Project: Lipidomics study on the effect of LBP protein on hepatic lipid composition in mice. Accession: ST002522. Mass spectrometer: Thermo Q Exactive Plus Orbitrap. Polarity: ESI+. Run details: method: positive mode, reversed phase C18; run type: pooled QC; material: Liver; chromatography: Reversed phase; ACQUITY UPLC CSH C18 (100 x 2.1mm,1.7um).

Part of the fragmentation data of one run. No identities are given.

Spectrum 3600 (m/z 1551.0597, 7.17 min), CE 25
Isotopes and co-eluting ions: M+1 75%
DOMINANT, over 50%: [184.0730]
INTERMEDIATE, 10 to 50%: [780.5515]
MINOR, up to 10%: [86.0968]

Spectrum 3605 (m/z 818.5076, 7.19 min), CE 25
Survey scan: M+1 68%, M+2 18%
DOMINANT, over 50%: [759.4346 162.9553 184.0729 818.5060]
INTERMEDIATE, 10 to 50%: [86.0968 601.5099 635.4456]
MINOR, up to 10%: [600.5062 597.4858 339.2876 337.2738 599.5032 95.0860 185.0766]

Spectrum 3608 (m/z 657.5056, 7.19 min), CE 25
DOMINANT, over 50%: [657.5070]
INTERMEDIATE, 10 to 50%: [184.0734 301.2401]
MINOR, up to 10%: [460.3273 321.2410 198.1278 337.2702 111.8502 77.9156 110.9409 191.0737]

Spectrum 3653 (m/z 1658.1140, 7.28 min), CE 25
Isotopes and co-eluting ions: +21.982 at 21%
DOMINANT, over 50%: [184.0730]
MINOR, up to 10%: [804.5524 855.5714 185.0763 805.5560 854.5686 86.0968 124.9997]

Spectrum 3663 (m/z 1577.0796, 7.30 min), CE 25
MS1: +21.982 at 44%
DOMINANT, over 50%: [184.0730]
MINOR, up to 10%: [805.5554 804.5511 185.0763 86.0967]

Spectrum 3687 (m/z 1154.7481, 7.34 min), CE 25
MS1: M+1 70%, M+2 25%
DOMINANT, over 50%: [579.2211 745.2839 691.3464 747.4088 635.2846]
INTERMEDIATE, 10 to 50%: [221.1167 563.2267 219.1740 803.4694 801.3465 415.1748 675.3503 859.5347 731.4138]

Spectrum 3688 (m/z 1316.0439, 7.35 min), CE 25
DOMINANT, over 50%: [184.0730]
INTERMEDIATE, 10 to 50%: [804.5518]
MINOR, up to 10%: [86.0970]

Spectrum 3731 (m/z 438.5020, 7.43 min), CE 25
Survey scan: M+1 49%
DOMINANT, over 50%: [438.5023]
MINOR, up to 10%: [239.1489 155.0098 89.0599 133.0856 301.2354 168.0475 290.9190 217.8290]

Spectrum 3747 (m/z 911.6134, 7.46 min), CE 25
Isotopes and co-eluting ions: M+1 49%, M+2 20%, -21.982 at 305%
DOMINANT, over 50%: [911.6118]
MINOR, up to 10%: [227.8914 893.6045 781.5530 227.9201]

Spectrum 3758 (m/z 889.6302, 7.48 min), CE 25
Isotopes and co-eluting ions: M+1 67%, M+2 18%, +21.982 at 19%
DOMINANT, over 50%: [759.5687 871.6204]
INTERMEDIATE, 10 to 50%: [442.2940 682.5394 519.3235 184.0730 126.0547 261.1262]
MINOR, up to 10%: [424.2837 335.2356 353.2469 501.3139 149.0738 307.2407]

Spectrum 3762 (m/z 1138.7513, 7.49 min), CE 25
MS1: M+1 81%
DOMINANT, over 50%: [563.2262 731.4139 675.3517 619.2892]
INTERMEDIATE, 10 to 50%: [729.2896 219.1738 787.4769 843.5383 785.3511]
MINOR, up to 10%: [415.1743 711.2776 841.4150 471.2372 163.1116]

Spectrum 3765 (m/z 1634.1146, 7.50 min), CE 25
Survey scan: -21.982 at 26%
DOMINANT, over 50%: [184.0729]
MINOR, up to 10%: [804.5526 805.5552 830.5666 831.5711 185.0763 86.0968 198.0886]
